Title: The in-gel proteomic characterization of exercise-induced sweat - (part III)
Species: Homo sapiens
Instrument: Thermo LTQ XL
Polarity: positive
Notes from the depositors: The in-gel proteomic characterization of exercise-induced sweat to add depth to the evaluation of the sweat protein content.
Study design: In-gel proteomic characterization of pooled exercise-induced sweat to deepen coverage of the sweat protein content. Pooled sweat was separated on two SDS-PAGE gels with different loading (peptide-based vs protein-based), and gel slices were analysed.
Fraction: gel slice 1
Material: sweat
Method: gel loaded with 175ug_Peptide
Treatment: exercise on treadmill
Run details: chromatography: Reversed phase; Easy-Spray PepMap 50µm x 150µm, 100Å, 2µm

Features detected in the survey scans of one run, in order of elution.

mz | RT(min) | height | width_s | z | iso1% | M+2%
1429.576 | 42.80 | 3.9e4 | 37 | 1 | 74 | -
849.842 | 42.80 | 3.5e4 | 37 | 2 | 109 | -
702.347 | 42.80 | 3.5e4 | 47 | 1 | 32 | -
930.459 | 42.80 | 3.5e4 | 37 | 1 | 35 | -
992.456 | 42.80 | 3.4e4 | 37 | - | - | -
1387.565 | 42.80 | 3.2e4 | 37 | 1 | 51 | -
1145.587 | 42.80 | 3.2e4 | 47 | 1 | 61 | -
801.416 | 42.80 | 3.1e4 | 56 | - | - | -
712.310 | 42.80 | 3.0e4 | 37 | - | - | -
1298.535 | 42.80 | 2.9e4 | 47 | 1 | 81 | -
1690.840 | 42.80 | 2.6e4 | 28 | - | - | -
1542.790 | 42.80 | 2.6e4 | 28 | - | - | -
845.923 | 42.80 | 2.5e4 | 37 | - | - | -
1256.525 | 42.80 | 2.4e4 | 47 | 1 | 63 | -
578.241 | 42.80 | 2.3e4 | 28 | - | - | -
488.163 | 42.80 | 2.3e4 | 65 | - | - | -
993.125 | 42.80 | 2.2e4 | 37 | - | - | -
811.378 | 42.80 | 2.1e4 | 56 | - | - | -
440.251 | 42.80 | 2.0e4 | 56 | - | - | -
407.205 | 42.80 | 1.9e4 | 65 | - | - | -
674.352 | 42.80 | 1.9e4 | 65 | - | - | -
398.183 | 42.95 | 5.9e4 | 47 | - | - | -
380.173 | 42.95 | 5.8e4 | 28 | - | - | -
871.952 | 42.95 | 3.7e4 | 28 | 2 | 85 | -
408.193 | 42.95 | 2.9e4 | 28 | - | - | -
779.354 | 42.95 | 2.8e4 | 47 | - | - | -
784.364 | 42.95 | 2.7e4 | 56 | 1 | 56 | -
365.219 | 42.95 | 2.6e4 | 37 | - | - | -
1177.613 | 43.58 | 2.4e4 | 65 | 1 | 44 | -
1121.529 | 43.88 | 4.7e5 | 28 | 1 | 58 | 18
1234.613 | 43.88 | 1.7e5 | 28 | 1 | 71 | -
1064.507 | 43.88 | 1.0e5 | 46 | - | - | -
977.475 | 43.88 | 5.5e4 | 28 | - | - | -
366.140 | 43.88 | 4.5e4 | 1000 | 1 | 18 | -
657.236 | 43.88 | 4.1e4 | 203 | 1 | 36 | -
425.215 | 43.88 | 3.2e4 | 37 | - | - | -
405.214 | 43.88 | 2.4e4 | 28 | - | - | -
876.336 | 44.19 | 8.3e4 | 28 | - | - | -
1253.670 | 44.19 | 5.6e4 | 28 | - | - | -
526.299 | 44.19 | 4.5e4 | 55 | - | - | -
